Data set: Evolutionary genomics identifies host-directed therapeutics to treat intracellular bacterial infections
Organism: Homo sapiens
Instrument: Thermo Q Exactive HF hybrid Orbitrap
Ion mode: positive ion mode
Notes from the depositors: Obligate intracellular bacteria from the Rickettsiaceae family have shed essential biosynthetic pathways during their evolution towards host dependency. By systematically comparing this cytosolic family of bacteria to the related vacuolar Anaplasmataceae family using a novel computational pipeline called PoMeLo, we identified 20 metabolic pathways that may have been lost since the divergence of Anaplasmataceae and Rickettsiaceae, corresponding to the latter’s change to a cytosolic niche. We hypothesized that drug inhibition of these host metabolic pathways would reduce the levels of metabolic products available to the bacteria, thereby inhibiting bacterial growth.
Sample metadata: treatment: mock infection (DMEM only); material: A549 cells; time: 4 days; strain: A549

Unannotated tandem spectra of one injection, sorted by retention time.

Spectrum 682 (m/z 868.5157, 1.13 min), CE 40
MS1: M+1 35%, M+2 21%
81.0708 100% / 84.0817 85% / 99.0450 40% / 123.1176 78% / 145.0494 61% / 159.0654 58% / 202.1078 74% / 216.1238 52% / 298.1985 29% / 301.7841 89% / 371.2203 57% / 868.5203 49%

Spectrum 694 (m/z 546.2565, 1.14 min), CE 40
53.9133 4% / 60.0819 9% / 69.0707 4% / 86.0971 29% / 124.9378 68% / 125.0002 19% / 128.8246 4% / 142.9482 13% / 167.9802 33% / 184.0736 100% / 185.9907 11% / 207.9980 8% / 243.1596 4% / 301.7933 6% / 485.2032 16% / 546.2559 91%

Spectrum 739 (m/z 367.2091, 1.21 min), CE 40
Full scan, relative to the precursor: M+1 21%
113.0609 11% / 116.0029 7% / 277.2295 8% / 301.7925 11% / 340.2283 7% / 367.2105 100%

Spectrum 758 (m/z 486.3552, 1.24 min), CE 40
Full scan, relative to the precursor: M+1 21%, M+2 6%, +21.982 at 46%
88.1128 100% / 301.8025 3%

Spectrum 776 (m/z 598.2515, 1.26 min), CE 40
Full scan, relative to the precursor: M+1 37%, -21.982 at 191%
62.9740 11% / 90.9778 22% / 123.8760 10% / 124.9387 39% / 167.9808 44% / 226.0227 12% / 301.7780 13% / 301.8098 18% / 364.9611 11% / 409.0494 11% / 487.2230 27% / 598.2536 100%

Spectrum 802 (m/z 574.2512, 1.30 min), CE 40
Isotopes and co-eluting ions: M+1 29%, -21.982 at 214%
60.0818 5% / 86.0970 17% / 90.9772 23% / 105.1091 4% / 124.9378 27% / 125.0004 9% / 126.0043 4% / 167.9798 25% / 176.9934 12% / 184.0736 47% / 185.0772 17% / 186.0792 10% / 226.0228 7% / 301.8006 6% / 463.2223 18% / 485.2056 11% / 506.2720 5% / 528.2458 21% / 574.2523 100%

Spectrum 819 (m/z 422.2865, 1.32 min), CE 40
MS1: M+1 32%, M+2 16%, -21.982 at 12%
56.9244 4% / 60.0817 8% / 102.1283 100% / 139.6565 4% / 352.5310 5%

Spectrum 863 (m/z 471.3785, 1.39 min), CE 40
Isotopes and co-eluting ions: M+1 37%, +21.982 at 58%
55.0551 43% / 67.0550 65% / 69.0703 34% / 81.0706 61% / 91.0547 41% / 93.0705 65% / 95.0862 100% / 97.1020 33% / 102.1285 98% / 107.0864 49% / 131.0856 43% / 301.8039 45% / 420.6863 35%

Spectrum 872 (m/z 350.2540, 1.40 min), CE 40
105.0735 100% / 107.0534 21% / 109.0328 12% / 133.1048 70% / 135.0848 16% / 143.0884 17% / 151.0974 15% / 171.1205 81% / 218.1565 15% / 288.1118 14% / 301.7835 42% / 350.2565 43%

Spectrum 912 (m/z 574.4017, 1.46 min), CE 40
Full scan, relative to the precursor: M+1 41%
71.0863 1% / 88.1128 100%

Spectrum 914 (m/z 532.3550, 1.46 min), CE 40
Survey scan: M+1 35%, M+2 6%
57.0708 67% / 263.0469 100% / 301.7910 15% / 319.1100 71% / 375.1727 98% / 431.2350 63% / 487.2264 6% / 487.2981 77% / 532.3548 71%

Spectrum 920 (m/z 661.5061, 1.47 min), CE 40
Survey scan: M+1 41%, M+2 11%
74.0972 5% / 88.1128 100% / 102.1283 11% / 301.7809 1%

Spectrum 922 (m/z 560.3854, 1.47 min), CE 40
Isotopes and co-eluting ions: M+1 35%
57.0708 6% / 74.0973 100% / 560.3867 1%

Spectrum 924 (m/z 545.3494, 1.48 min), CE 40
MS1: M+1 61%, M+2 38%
59.0613 100% / 301.7896 1%

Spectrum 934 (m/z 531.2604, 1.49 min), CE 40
59.0274 3% / 59.0303 3% / 66.9871 2% / 184.0744 5% / 263.0471 2% / 301.7780 7% / 531.2610 100%

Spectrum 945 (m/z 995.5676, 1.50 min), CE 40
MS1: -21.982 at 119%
301.7954 1% / 453.2170 6% / 509.2802 100%

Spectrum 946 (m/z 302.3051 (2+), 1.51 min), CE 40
55.0551 11% / 56.0504 2% / 57.0707 7% / 60.0453 100% / 67.0551 15% / 69.0708 10% / 70.0660 5% / 71.0864 3% / 79.0551 2% / 81.0708 15% / 83.0862 9% / 95.0861 18% / 97.1017 5% / 109.1017 8% / 120.7877 2% / 123.1174 2% / 240.2688 3% / 254.2841 19% / 266.2846 10% / 284.2950 87% / 284.3316 3% / 302.3055 81%

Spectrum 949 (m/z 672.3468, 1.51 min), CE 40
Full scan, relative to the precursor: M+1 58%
89.0604 1% / 93.0581 4% / 106.0657 13% / 168.0480 3% / 186.0583 100% / 301.7996 4%

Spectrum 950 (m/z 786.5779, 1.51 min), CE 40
55.0553 7% / 56.0504 10% / 57.0708 3% / 60.0453 2% / 67.0553 7% / 69.0710 7% / 79.0551 3% / 81.0706 3% / 82.0658 3% / 83.0864 4% / 86.0616 3% / 95.0863 4% / 104.1081 2% / 106.0660 2% / 252.2696 9% / 264.2702 6% / 282.2793 100% / 300.1442 18% / 300.2896 25% / 301.7930 7% / 607.4719 2%

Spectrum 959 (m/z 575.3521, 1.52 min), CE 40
71.0864 2% / 72.0451 1% / 86.0972 3% / 88.1128 100% / 89.1160 17% / 125.0001 2% / 184.0734 9% / 185.0771 2%

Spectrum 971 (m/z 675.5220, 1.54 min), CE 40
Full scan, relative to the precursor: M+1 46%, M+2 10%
60.0816 7% / 88.1128 74% / 102.1283 100% / 301.8076 2%

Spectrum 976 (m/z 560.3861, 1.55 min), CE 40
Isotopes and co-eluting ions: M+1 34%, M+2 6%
57.0708 6% / 74.0973 100% / 301.7885 1%

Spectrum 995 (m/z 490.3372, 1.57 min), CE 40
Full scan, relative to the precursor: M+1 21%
71.0870 6% / 88.1128 100% / 119.9193 2% / 301.7849 5%

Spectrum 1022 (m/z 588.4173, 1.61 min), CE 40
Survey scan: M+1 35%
60.0816 9% / 85.1021 8% / 102.1283 100% / 301.8008 2%

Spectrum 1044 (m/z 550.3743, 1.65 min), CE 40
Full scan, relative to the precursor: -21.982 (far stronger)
86.0976 17% / 90.1194 8% / 104.1077 100% / 146.9820 14% / 204.1161 8% / 301.7932 19% / 491.3004 46% / 550.3737 35%

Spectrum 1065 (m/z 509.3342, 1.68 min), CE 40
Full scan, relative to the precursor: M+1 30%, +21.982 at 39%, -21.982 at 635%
67.0554 6% / 120.9667 16% / 181.8223 8% / 195.0039 9% / 301.7848 12% / 327.9333 8% / 346.3327 24% / 448.2825 26% / 466.2931 100%

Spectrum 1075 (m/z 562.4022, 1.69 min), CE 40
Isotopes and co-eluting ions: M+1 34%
86.0972 1% / 88.1129 100% / 125.0012 2% / 184.0742 8% / 268.9182 1% / 301.7803 4%

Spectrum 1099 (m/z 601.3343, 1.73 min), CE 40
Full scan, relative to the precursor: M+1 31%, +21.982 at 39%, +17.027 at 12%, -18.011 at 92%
57.0710 31% / 98.9852 27% / 108.1000 16% / 155.0113 25% / 184.0744 33% / 301.7854 37% / 331.3578 20% / 341.3066 100%

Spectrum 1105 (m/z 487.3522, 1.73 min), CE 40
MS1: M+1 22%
57.0709 31% / 62.0611 31% / 98.9851 19% / 120.1358 17% / 161.8026 17% / 213.9101 19% / 263.0484 39% / 301.7917 61% / 319.1097 17% / 346.3346 100% / 375.1720 55% / 431.2356 24%

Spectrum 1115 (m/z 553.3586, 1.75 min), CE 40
80.9131 8% / 86.0972 37% / 87.1006 16% / 100.8716 8% / 125.0005 23% / 127.0044 10% / 184.0738 100% / 185.0771 52% / 186.0780 61% / 187.0822 9% / 301.7770 18% / 301.8118 16%

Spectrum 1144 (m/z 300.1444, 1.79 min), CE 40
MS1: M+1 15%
93.0581 10% / 106.0657 48% / 282.1341 3% / 282.2785 9% / 300.1451 100%

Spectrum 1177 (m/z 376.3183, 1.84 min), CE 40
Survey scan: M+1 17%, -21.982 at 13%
52.3070 4% / 68.7880 4% / 117.2297 4% / 131.7983 5% / 136.7584 4% / 151.6374 4% / 152.2626 4% / 155.6209 4% / 278.5944 4% / 301.8011 8% / 321.6209 5% / 376.3194 100%

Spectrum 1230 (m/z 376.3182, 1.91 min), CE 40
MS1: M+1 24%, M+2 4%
84.1196 5% / 199.2261 5% / 301.8084 12% / 376.3186 100%

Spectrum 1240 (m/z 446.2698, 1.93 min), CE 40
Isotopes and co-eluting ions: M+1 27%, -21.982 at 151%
92.8568 14% / 111.0298 100% / 173.0121 68% / 174.0198 46% / 208.9626 19% / 252.9964 17% / 301.7798 23% / 345.2202 15% / 446.2701 67%

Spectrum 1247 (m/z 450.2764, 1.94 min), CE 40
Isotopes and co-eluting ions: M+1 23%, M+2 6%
88.1128 100% / 241.8489 4% / 253.2379 4% / 253.2719 4% / 301.7841 7%

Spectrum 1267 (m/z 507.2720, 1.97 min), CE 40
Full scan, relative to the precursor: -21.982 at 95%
60.9367 2% / 86.0970 4% / 104.1079 4% / 125.0006 4% / 213.1915 2% / 301.7935 3% / 507.2733 100%

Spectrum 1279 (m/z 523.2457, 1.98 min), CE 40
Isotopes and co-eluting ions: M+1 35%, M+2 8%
53.9381 3% / 62.0109 4% / 149.0772 4% / 184.0744 9% / 249.1470 3% / 301.7859 13% / 351.1940 3% / 434.7837 4% / 482.7441 4% / 523.2477 100%

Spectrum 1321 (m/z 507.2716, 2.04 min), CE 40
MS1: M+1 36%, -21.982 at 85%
60.0818 3% / 86.0976 3% / 125.0000 4% / 301.7912 7% / 406.0743 3% / 507.2738 100%

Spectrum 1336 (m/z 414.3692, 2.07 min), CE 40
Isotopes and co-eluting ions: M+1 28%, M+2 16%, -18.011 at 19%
52.9254 39% / 96.9634 34% / 102.1286 100% / 106.0658 81% / 189.0172 39% / 232.9258 53% / 315.9872 47%

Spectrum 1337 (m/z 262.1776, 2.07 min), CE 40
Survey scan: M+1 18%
69.0856 3% / 135.0600 4% / 152.9917 4% / 262.1780 100%

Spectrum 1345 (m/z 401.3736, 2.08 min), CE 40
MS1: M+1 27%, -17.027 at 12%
55.0552 31% / 67.0550 54% / 69.0708 41% / 81.0710 55% / 83.0863 40% / 95.0865 41% / 140.1467 26% / 249.0499 27% / 301.7904 82% / 319.2989 41% / 336.3271 100%

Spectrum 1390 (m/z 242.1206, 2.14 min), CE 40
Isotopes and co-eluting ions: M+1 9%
106.0657 70% / 160.8898 5% / 196.0787 5% / 214.0891 6% / 242.1207 100%

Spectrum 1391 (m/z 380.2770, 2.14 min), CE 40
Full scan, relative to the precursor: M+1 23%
81.0193 54% / 89.0605 100% / 102.1285 32% / 178.9862 38% / 195.1242 50% / 221.1772 37% / 250.1769 59% / 301.7933 83%

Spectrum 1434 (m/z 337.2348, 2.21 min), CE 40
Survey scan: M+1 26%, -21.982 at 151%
56.2569 14% / 68.1019 14% / 111.1724 15% / 301.8050 29% / 337.2341 100%

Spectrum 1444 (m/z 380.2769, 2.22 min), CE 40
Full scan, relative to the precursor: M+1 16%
81.0195 74% / 89.0607 85% / 94.0274 48% / 107.9671 36% / 138.1822 37% / 158.8581 36% / 193.1453 45% / 195.1242 62% / 222.1466 100% / 300.3220 35% / 301.7954 84% / 339.8382 38%

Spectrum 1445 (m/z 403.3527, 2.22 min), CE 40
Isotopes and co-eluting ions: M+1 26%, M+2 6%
53.8456 81% / 55.6159 80% / 64.5467 76% / 68.5653 79% / 95.6094 80% / 97.4564 85% / 312.6447 100%

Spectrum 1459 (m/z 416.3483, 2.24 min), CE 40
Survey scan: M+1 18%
59.0613 100% / 96.8569 8% / 297.2814 16% / 301.7936 19%

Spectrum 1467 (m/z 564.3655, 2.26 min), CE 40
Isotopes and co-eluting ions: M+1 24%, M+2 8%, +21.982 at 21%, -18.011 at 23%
69.0707 26% / 81.0708 100% / 144.0951 28% / 183.1015 38% / 301.7978 36% / 364.2621 73%

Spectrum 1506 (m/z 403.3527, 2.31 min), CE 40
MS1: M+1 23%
61.0333 63% / 117.0703 67% / 301.7949 100% / 396.1663 77%

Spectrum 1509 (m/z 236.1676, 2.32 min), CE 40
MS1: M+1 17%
56.0505 48% / 77.9896 11% / 85.0597 11% / 104.0713 100% / 105.0737 27% / 171.1211 19% / 227.2757 12% / 236.1672 53%

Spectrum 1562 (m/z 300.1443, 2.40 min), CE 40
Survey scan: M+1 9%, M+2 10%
89.0606 3% / 93.0581 7% / 106.0657 42% / 282.1321 3% / 300.1451 100%

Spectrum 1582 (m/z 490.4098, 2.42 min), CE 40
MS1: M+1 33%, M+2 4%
53.2693 5% / 71.5398 5% / 88.1128 100% / 90.7200 5% / 273.2155 7% / 277.6440 6% / 301.8015 10%

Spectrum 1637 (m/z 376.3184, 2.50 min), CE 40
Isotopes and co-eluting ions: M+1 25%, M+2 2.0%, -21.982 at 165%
77.7956 2% / 110.2391 3% / 114.7379 3% / 301.7867 9% / 337.9477 3% / 376.3189 100%

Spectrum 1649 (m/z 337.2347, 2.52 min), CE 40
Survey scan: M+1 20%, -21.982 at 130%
57.0708 12% / 57.9372 13% / 69.0708 11% / 71.0862 11% / 76.9502 11% / 80.9488 13% / 92.0373 9% / 301.7925 19% / 337.2345 100%

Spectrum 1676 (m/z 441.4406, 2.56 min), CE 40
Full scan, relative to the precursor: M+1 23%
55.8733 9% / 88.1128 100% / 119.3860 9% / 181.5813 10% / 250.5591 9% / 272.6183 9% / 301.7849 18%

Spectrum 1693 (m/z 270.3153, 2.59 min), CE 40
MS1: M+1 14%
57.0708 42% / 71.0865 20% / 85.1018 11% / 95.9830 6% / 134.1672 6% / 168.9598 7% / 270.3154 100%

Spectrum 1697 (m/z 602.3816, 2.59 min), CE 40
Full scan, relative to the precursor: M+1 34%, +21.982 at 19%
69.0708 34% / 81.0709 46% / 85.0292 51% / 121.0651 39% / 123.0811 78% / 129.0553 54% / 165.0917 67% / 239.1285 100% / 301.7891 39% / 364.2605 57%

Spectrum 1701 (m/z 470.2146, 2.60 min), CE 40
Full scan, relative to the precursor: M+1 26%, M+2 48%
59.0610 3% / 62.9300 3% / 69.0707 3% / 88.1125 4% / 135.1161 6% / 140.8988 3% / 149.0030 7% / 150.0107 8% / 166.9222 15% / 180.9387 5% / 197.9653 4% / 198.0468 11% / 198.9486 20% / 199.0540 9% / 200.0633 5% / 215.9754 3% / 267.1159 4% / 335.1797 100% / 337.1946 6% / 470.2149 66%

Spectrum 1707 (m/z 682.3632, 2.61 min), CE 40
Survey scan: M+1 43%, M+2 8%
184.0741 100% / 301.7882 77% / 581.2435 60% / 637.3107 100%

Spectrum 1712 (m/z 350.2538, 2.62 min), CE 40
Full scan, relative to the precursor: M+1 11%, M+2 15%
54.0120 13% / 56.0569 11% / 105.0737 86% / 106.0441 11% / 111.9173 12% / 115.0947 21% / 133.1044 72% / 135.0836 19% / 143.0900 18% / 171.1199 100% / 218.1579 22% / 301.7802 19% / 350.2540 39%

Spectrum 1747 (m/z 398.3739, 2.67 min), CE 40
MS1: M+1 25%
54.7818 31% / 58.8684 32% / 63.5887 38% / 110.4991 33% / 202.6530 31% / 211.7496 31% / 301.8025 100%

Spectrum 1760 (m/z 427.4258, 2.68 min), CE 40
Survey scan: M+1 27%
57.0709 11% / 74.0973 100% / 296.9826 8% / 342.0883 12%

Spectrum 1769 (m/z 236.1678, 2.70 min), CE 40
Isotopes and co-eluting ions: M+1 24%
56.0505 40% / 62.9495 12% / 104.0711 100% / 105.0739 15% / 171.1202 17% / 236.1666 47%
